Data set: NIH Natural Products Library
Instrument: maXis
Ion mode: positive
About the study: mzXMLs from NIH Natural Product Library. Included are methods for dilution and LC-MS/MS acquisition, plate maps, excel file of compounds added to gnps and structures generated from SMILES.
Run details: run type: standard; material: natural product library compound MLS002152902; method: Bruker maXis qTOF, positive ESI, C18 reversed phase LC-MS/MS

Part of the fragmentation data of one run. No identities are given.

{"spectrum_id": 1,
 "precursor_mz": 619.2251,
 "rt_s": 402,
 "Mz": [168.9411, 200.0588, 233.0151, 240.9597, 409.1491, 490.8540, 537.4016, 577.3260, 578.3394, 579.3450],
 "intensity": [0.284, 0.206, 0.206, 1.000, 0.461, 0.202, 0.399, 0.527, 0.346, 0.313]}

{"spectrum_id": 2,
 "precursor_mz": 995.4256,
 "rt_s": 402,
 "Mz": [140.9616, 369.2128, 374.7561, 436.2763, 537.3916, 538.3992, 539.4018, 540.8702, 541.4083, 647.0901],
 "intensity": [0.056, 0.055, 0.052, 0.056, 1.000, 0.374, 0.156, 0.055, 0.056, 0.070]}

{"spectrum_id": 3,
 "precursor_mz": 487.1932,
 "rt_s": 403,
 "Mz": [243.0585, 258.9935, 353.1120, 374.2008, 378.1845, 389.1819, 392.8380, 403.8329, 433.2010, 485.3485],
 "intensity": [0.800, 0.569, 0.600, 0.862, 1.000, 0.631, 0.692, 0.569, 0.631, 0.738]}

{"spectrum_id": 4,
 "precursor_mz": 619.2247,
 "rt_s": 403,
 "Mz": [147.0926, 168.9459, 240.9537, 259.0287, 325.0737, 409.1371, 435.1377, 537.3801, 577.3331, 592.6986],
 "intensity": [0.342, 0.342, 0.329, 0.335, 0.354, 0.402, 0.354, 0.409, 1.000, 0.366]}

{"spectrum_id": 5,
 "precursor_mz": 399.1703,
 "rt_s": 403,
 "Mz": [174.8376, 192.8838, 194.9958, 253.0591, 319.3078, 377.9833, 389.0327, 391.6712, 394.2199, 397.4788],
 "intensity": [0.742, 0.603, 0.362, 0.086, 0.948, 0.483, 0.207, 1.000, 0.379, 0.172]}

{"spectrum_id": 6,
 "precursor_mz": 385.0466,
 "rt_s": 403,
 "Mz": [133.1107, 149.0972, 152.8788, 167.1090, 174.9877, 176.1031, 194.1176, 247.0840, 276.1228, 330.9564],
 "intensity": [0.540, 0.480, 0.440, 0.470, 0.400, 0.500, 0.810, 0.490, 1.000, 0.420]}

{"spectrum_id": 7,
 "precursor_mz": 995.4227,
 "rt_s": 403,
 "Mz": [273.2093, 328.2175, 333.1505, 385.1880, 471.8426, 537.3965, 538.0971, 538.3003, 538.3851, 539.4006],
 "intensity": [0.151, 0.181, 0.178, 0.154, 0.154, 1.000, 0.202, 0.205, 0.263, 0.242]}

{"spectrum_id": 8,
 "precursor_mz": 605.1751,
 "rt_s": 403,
 "Mz": [156.9512, 163.9543, 177.0790, 421.4388, 537.4071, 538.4093, 539.3973, 545.4117, 565.1320, 603.4138],
 "intensity": [0.416, 0.434, 0.584, 0.460, 1.000, 0.434, 0.770, 0.389, 0.442, 0.504]}

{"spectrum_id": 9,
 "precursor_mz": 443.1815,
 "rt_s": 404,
 "Mz": [120.0820, 133.1041, 147.1094, 158.9723, 159.1204, 199.1756, 211.1157, 239.0507, 280.8879, 385.1872],
 "intensity": [0.836, 0.689, 0.738, 0.787, 0.738, 0.984, 0.705, 0.705, 0.738, 1.000]}

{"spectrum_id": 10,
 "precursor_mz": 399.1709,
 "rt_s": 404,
 "Mz": [109.0981, 123.0819, 162.1296, 181.9266, 184.9917, 283.2660, 295.1235, 313.3608, 377.8632, 388.0400],
 "intensity": [0.646, 0.662, 0.754, 0.600, 0.662, 0.846, 0.738, 0.615, 0.846, 1.000]}

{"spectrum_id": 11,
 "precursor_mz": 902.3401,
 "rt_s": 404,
 "Mz": [276.1187, 328.2224, 385.1776, 386.1805, 388.2449, 389.2477, 390.2521, 537.3925, 538.3939, 539.3868],
 "intensity": [0.117, 0.051, 0.086, 0.051, 1.000, 0.241, 0.074, 0.301, 0.059, 0.066]}

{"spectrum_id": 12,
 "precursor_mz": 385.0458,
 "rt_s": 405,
 "Mz": [143.0843, 148.1073, 158.0877, 166.1275, 169.0131, 176.1035, 177.1107, 194.1175, 276.1164, 277.1247],
 "intensity": [0.336, 0.570, 0.318, 0.589, 0.421, 0.766, 0.318, 0.467, 1.000, 0.383]}

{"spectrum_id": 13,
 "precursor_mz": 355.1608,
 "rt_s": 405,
 "Mz": [105.0617, 109.0960, 125.1328, 125.9691, 153.1323, 163.1092, 191.1215, 285.1569],
 "intensity": [0.873, 0.728, 0.691, 1.000, 0.436, 0.800, 0.618, 0.582]}

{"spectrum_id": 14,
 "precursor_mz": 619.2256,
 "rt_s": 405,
 "Mz": [165.0954, 240.9598, 240.9870, 242.8506, 242.9589, 341.9962, 411.1586, 537.3870, 577.3373, 578.3472],
 "intensity": [0.461, 0.618, 0.451, 0.461, 0.598, 0.569, 0.471, 0.559, 1.000, 0.598]}

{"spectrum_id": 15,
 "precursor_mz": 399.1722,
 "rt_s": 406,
 "Mz": [107.9639, 115.1331, 121.0654, 214.0814, 237.1281, 276.9126, 358.1712, 375.2407, 395.4297, 397.1611],
 "intensity": [0.633, 0.755, 0.857, 0.816, 0.878, 0.898, 0.714, 0.918, 1.000, 0.612]}

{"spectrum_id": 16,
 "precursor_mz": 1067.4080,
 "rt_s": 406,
 "Mz": [184.8833, 312.8673, 409.2661, 538.6093, 551.4157, 552.4183, 553.3685, 554.3651, 557.4081, 761.7252],
 "intensity": [0.158, 0.173, 0.195, 0.165, 0.504, 0.192, 1.000, 0.553, 0.158, 0.165]}

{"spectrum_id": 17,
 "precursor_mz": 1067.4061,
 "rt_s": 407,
 "Mz": [175.0402, 299.9434, 423.8730, 474.5395, 537.3956, 550.4708, 551.4220, 553.3635, 554.3730, 555.3647],
 "intensity": [0.188, 0.209, 0.216, 0.184, 0.238, 0.188, 0.213, 1.000, 0.837, 0.333]}

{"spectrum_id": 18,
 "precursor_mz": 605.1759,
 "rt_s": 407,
 "Mz": [112.9545, 234.9937, 493.9448, 497.2856, 537.3973, 539.3893, 544.3825, 580.0665, 582.6146, 603.4035],
 "intensity": [0.289, 0.295, 0.315, 0.315, 1.000, 0.456, 0.289, 0.349, 0.376, 0.497]}

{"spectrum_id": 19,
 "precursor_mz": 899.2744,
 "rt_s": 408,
 "Mz": [126.0227, 135.0072, 243.9466, 383.1727, 386.1794, 388.2424, 537.3888, 538.3878, 538.4543, 757.4249],
 "intensity": [0.542, 0.358, 0.425, 1.000, 0.433, 0.592, 0.617, 0.500, 0.383, 0.433]}

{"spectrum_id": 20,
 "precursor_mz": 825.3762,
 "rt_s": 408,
 "Mz": [200.9434, 299.2853, 308.2345, 311.2515, 311.2647, 312.2484, 362.8988, 536.4268, 537.3911, 538.3959],
 "intensity": [0.208, 0.226, 0.199, 0.650, 0.672, 0.350, 0.195, 0.217, 1.000, 0.332]}

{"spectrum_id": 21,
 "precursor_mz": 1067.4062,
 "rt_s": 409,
 "Mz": [172.9190, 269.8735, 309.0386, 403.1808, 537.3865, 551.4139, 553.3670, 554.3700, 555.3532, 900.0130],
 "intensity": [0.160, 0.188, 0.177, 0.198, 0.287, 0.171, 1.000, 0.573, 0.396, 0.171]}

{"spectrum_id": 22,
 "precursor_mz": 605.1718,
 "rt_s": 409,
 "Mz": [151.0165, 301.1301, 341.2121, 369.2044, 386.1781, 391.7496, 412.3156, 420.2175, 537.3941, 538.3954],
 "intensity": [0.188, 0.160, 0.188, 0.203, 0.160, 0.238, 0.160, 0.230, 1.000, 0.883]}

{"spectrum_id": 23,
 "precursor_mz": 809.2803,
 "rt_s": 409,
 "Mz": [150.0301, 182.8888, 226.9481, 292.2038, 358.2087, 533.8528, 537.3792, 538.3955, 538.4521, 554.3531],
 "intensity": [0.838, 0.730, 0.594, 0.716, 0.594, 0.554, 1.000, 0.649, 0.581, 0.594]}

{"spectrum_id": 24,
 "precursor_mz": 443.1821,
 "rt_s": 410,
 "Mz": [106.9506, 135.1134, 145.0956, 150.1323, 163.1420, 219.0043, 229.1902, 369.1200, 391.6587, 408.4809],
 "intensity": [0.785, 0.616, 1.000, 0.708, 0.616, 0.708, 0.616, 0.816, 0.662, 0.785]}

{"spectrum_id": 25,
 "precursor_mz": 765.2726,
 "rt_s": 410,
 "Mz": [189.1234, 226.9509, 249.1558, 287.1361, 348.0433, 405.1891, 464.2506, 501.9160, 537.3860, 538.4062],
 "intensity": [0.521, 0.521, 0.468, 0.500, 0.489, 0.596, 0.500, 0.479, 1.000, 0.670]}

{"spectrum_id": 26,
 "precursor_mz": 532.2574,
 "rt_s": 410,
 "Mz": [105.0023, 115.0208, 143.0159, 144.0210, 144.9662, 145.0093, 161.0263, 193.0963, 198.9619, 234.9965],
 "intensity": [0.336, 0.531, 1.000, 0.343, 0.308, 0.287, 0.294, 0.315, 0.385, 0.308]}

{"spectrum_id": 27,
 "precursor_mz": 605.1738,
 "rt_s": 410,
 "Mz": [135.0833, 231.1014, 394.8675, 428.2065, 487.3095, 502.9510, 537.3888, 538.4001, 539.3847, 603.3915],
 "intensity": [0.207, 0.194, 0.207, 0.185, 0.203, 0.207, 1.000, 0.180, 0.293, 0.212]}

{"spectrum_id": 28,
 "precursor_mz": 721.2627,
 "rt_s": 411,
 "Mz": [174.9742, 383.1815, 384.8742, 451.2168, 538.2993, 538.3950, 646.7998, 692.0519, 714.3284, 717.0492],
 "intensity": [0.704, 0.685, 0.685, 0.704, 0.797, 1.000, 0.704, 0.760, 0.685, 0.778]}

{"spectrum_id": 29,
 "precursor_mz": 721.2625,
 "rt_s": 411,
 "Mz": [174.0806, 280.1780, 367.2876, 371.2000, 438.2154, 448.3391, 621.4673, 661.2614, 675.0435, 683.6702],
 "intensity": [0.721, 0.689, 0.737, 0.803, 1.000, 0.705, 0.672, 0.689, 0.770, 0.770]}

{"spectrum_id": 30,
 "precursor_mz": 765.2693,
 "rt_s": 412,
 "Mz": [197.1082, 250.1311, 250.1592, 250.1814, 396.8561, 485.2960, 537.3916, 565.1557, 702.5909, 712.9954],
 "intensity": [0.855, 0.806, 0.612, 0.742, 0.725, 0.693, 1.000, 0.677, 0.774, 0.742]}

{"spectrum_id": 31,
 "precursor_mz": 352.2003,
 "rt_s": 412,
 "Mz": [99.0585, 112.8722, 113.0710, 133.1016, 148.0815, 262.0034, 279.0664, 325.1455, 349.1849, 352.2001],
 "intensity": [0.865, 0.615, 0.692, 1.000, 0.731, 0.308, 0.096, 0.615, 0.654, 0.981]}

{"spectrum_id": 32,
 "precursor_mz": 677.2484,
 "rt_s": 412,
 "Mz": [162.1322, 193.1632, 264.2699, 305.1537, 353.1010, 481.2722, 520.0927, 537.4039, 538.3979, 577.3477],
 "intensity": [0.530, 0.723, 0.530, 0.542, 0.651, 1.000, 0.530, 0.627, 0.663, 0.530]}

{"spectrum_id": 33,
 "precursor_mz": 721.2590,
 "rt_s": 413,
 "Mz": [263.8624, 367.1314, 385.1768, 459.5380, 559.2335, 570.2204, 570.3915, 635.4125, 648.3563, 719.5687],
 "intensity": [0.786, 0.768, 0.893, 0.750, 1.000, 0.715, 0.679, 0.732, 0.858, 0.696]}

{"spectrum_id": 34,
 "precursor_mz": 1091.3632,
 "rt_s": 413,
 "Mz": [240.9615, 242.9532, 409.1418, 411.1420, 411.2056, 577.3312, 578.3259, 579.3237, 580.3339, 581.3217],
 "intensity": [0.260, 0.194, 0.402, 0.173, 0.156, 1.000, 0.390, 0.757, 0.211, 0.156]}

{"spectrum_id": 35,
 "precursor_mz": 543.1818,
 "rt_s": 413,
 "Mz": [126.0184, 138.9180, 180.9525, 183.0398, 192.9724, 204.9670, 247.0247, 539.3974, 540.3890, 540.4183],
 "intensity": [0.739, 0.855, 0.826, 0.797, 0.710, 0.710, 0.710, 0.841, 1.000, 0.725]}

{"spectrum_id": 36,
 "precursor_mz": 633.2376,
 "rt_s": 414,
 "Mz": [178.9406, 309.9950, 310.3104, 437.2230, 556.9766, 570.3724, 579.6837, 617.9300, 624.3734, 630.9702],
 "intensity": [0.852, 1.000, 0.759, 0.815, 0.778, 0.796, 0.925, 0.925, 0.778, 0.778]}

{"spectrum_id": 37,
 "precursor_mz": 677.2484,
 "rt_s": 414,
 "Mz": [116.0405, 170.9619, 171.1207, 203.0028, 226.9595, 358.8122, 469.5671, 537.3843, 538.3965, 651.4868],
 "intensity": [0.700, 0.600, 0.625, 0.775, 0.625, 0.713, 0.588, 1.000, 0.913, 0.650]}

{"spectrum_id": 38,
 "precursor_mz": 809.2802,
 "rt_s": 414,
 "Mz": [156.9488, 158.9658, 304.9695, 341.2972, 387.1352, 407.2398, 537.2805, 537.4008, 597.8120, 743.4954],
 "intensity": [0.299, 0.294, 0.181, 0.186, 0.186, 0.215, 0.249, 1.000, 0.186, 0.186]}

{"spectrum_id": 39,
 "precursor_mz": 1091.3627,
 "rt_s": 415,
 "Mz": [240.9594, 242.9562, 409.1473, 411.1475, 416.8793, 441.9398, 577.3339, 578.3406, 579.3312, 580.3401],
 "intensity": [0.432, 0.256, 0.774, 0.387, 0.211, 0.221, 1.000, 0.980, 0.925, 0.623]}

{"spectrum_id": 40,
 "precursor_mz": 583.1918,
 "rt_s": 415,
 "Mz": [133.0878, 170.9333, 188.9487, 211.0927, 224.8873, 264.9276, 282.2805, 293.1747, 301.1444, 473.3657],
 "intensity": [0.778, 0.889, 0.756, 0.778, 0.733, 0.711, 0.778, 0.756, 0.955, 1.000]}

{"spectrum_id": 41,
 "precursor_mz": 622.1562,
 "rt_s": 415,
 "Mz": [155.9654, 161.1403, 199.1140, 308.1895, 411.1447, 537.3844, 538.4016, 557.6626, 580.3245, 619.4107],
 "intensity": [0.667, 0.572, 0.762, 0.619, 0.762, 0.595, 0.715, 0.762, 1.000, 0.655]}

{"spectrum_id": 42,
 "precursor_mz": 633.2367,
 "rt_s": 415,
 "Mz": [107.9683, 122.0949, 226.9508, 327.3316, 358.1457, 437.2208, 465.5696, 613.4268, 622.7042, 631.4109],
 "intensity": [0.595, 0.582, 0.582, 0.544, 0.684, 1.000, 0.519, 0.519, 0.608, 0.595]}

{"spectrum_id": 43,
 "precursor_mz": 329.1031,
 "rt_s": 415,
 "Mz": [134.9405, 136.9407, 143.9644, 164.9346, 172.9509, 180.9455, 183.0497, 218.9226, 230.9941, 313.1747],
 "intensity": [0.434, 0.451, 0.469, 0.389, 0.496, 1.000, 0.478, 0.407, 0.628, 0.407]}

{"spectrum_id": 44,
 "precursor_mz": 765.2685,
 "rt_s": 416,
 "Mz": [230.1139, 249.1596, 370.2003, 405.1945, 492.1781, 518.8095, 537.3922, 539.3914, 636.3618, 650.4516],
 "intensity": [0.640, 0.461, 0.472, 0.528, 0.472, 0.472, 1.000, 0.651, 0.472, 0.382]}

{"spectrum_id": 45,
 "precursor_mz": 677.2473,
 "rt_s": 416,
 "Mz": [182.9000, 226.9637, 312.0381, 385.1762, 469.4297, 481.2539, 537.3918, 538.3837, 539.4081, 543.3647],
 "intensity": [0.333, 0.364, 0.379, 0.333, 0.318, 0.303, 1.000, 0.318, 0.349, 0.500]}

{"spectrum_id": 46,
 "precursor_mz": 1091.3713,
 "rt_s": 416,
 "Mz": [240.9721, 241.9844, 373.2125, 409.1429, 411.1436, 543.0585, 577.3334, 578.3578, 579.3290, 823.6053],
 "intensity": [0.159, 0.159, 0.176, 0.281, 0.377, 0.182, 1.000, 0.341, 0.430, 0.172]}

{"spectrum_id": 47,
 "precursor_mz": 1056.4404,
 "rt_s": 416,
 "Mz": [537.3940, 538.3969, 539.3969, 540.3912],
 "intensity": [1.000, 0.737, 0.312, 0.110]}

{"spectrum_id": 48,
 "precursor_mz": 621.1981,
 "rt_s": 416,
 "Mz": [240.9576, 242.9564, 261.0318, 350.1269, 411.1444, 537.4006, 538.3920, 577.3309, 578.3480, 579.3253],
 "intensity": [0.864, 0.960, 0.488, 0.408, 0.840, 0.888, 0.640, 0.800, 0.624, 1.000]}

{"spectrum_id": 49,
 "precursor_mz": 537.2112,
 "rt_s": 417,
 "Mz": [94.9871, 129.9882, 306.2013, 312.2912, 369.2115, 404.1774, 449.9212, 472.7341, 487.9307, 535.2806],
 "intensity": [0.417, 0.463, 0.435, 0.472, 1.000, 0.426, 0.472, 0.417, 0.444, 0.435]}

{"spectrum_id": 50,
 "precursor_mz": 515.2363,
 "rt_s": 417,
 "Mz": [105.0007, 106.0048, 115.0223, 116.0269, 119.0189, 134.0310, 143.0167, 144.0193, 145.0158, 513.3475],
 "intensity": [0.234, 0.066, 0.327, 0.123, 0.105, 0.072, 1.000, 0.170, 0.106, 0.085]}

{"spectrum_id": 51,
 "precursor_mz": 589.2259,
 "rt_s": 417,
 "Mz": [276.0295, 289.2081, 301.1342, 350.1864, 369.2052, 403.8493, 487.3110, 488.6959, 512.6578, 587.4296],
 "intensity": [0.830, 0.936, 0.872, 0.872, 1.000, 0.809, 0.851, 0.830, 0.872, 0.894]}

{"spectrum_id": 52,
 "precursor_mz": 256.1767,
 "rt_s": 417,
 "Mz": [116.1055, 139.1058, 155.0794, 158.1531, 172.1717],
 "intensity": [1.000, 0.400, 0.438, 0.457, 0.362]}

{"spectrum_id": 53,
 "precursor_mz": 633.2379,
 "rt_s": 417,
 "Mz": [214.9475, 252.8774, 262.0423, 265.1346, 275.0483, 359.8840, 468.4684, 485.0378, 537.3951, 551.4155],
 "intensity": [0.575, 0.462, 0.450, 0.575, 0.612, 0.638, 0.488, 0.500, 1.000, 0.462]}

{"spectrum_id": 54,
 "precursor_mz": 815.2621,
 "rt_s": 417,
 "Mz": [130.1221, 226.9636, 298.8522, 301.1446, 367.2574, 369.2152, 511.8830, 537.3925, 538.3948, 539.4975],
 "intensity": [0.089, 0.098, 0.104, 0.146, 0.141, 0.098, 0.124, 1.000, 0.398, 0.094]}

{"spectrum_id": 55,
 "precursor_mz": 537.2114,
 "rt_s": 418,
 "Mz": [139.9191, 145.0121, 202.1332, 216.9853, 235.1741, 352.3460, 369.2051, 439.8462, 535.2233, 535.2406],
 "intensity": [0.662, 0.704, 0.690, 0.775, 0.789, 0.676, 1.000, 0.916, 0.972, 0.930]}

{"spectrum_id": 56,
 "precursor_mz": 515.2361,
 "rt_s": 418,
 "Mz": [105.0005, 115.0219, 117.0159, 143.0166, 144.0159, 149.0228, 158.9624, 161.0267, 199.1646, 225.1412],
 "intensity": [0.206, 0.427, 0.055, 1.000, 0.238, 0.055, 0.076, 0.149, 0.056, 0.055]}

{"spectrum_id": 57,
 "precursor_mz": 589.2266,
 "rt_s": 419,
 "Mz": [107.0252, 130.1561, 147.1289, 169.0676, 204.0563, 216.1250, 320.8641, 526.2657, 537.3959, 586.5516],
 "intensity": [0.818, 0.764, 0.909, 0.782, 1.000, 0.709, 0.691, 0.764, 0.837, 0.691]}

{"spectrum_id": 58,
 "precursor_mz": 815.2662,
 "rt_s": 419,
 "Mz": [149.0495, 184.8971, 243.9190, 265.0016, 327.2089, 537.0684, 537.3944, 538.3967, 539.4060, 760.7818],
 "intensity": [0.143, 0.147, 0.147, 0.173, 0.143, 0.186, 1.000, 0.404, 0.208, 0.147]}

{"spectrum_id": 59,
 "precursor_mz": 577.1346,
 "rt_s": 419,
 "Mz": [107.9682, 112.9610, 168.9330, 240.9569, 242.9574, 358.2207, 409.1411, 495.1848, 566.2921, 575.3458],
 "intensity": [0.625, 0.641, 0.890, 0.703, 0.641, 0.750, 1.000, 0.719, 0.657, 0.782]}

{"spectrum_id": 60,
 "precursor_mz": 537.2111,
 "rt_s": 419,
 "Mz": [143.0175, 145.0168, 218.0015, 279.9382, 369.2088, 445.0370, 475.3162, 482.5290, 490.2013, 506.9189],
 "intensity": [0.535, 0.558, 0.558, 0.546, 1.000, 0.523, 0.535, 0.558, 0.616, 0.523]}
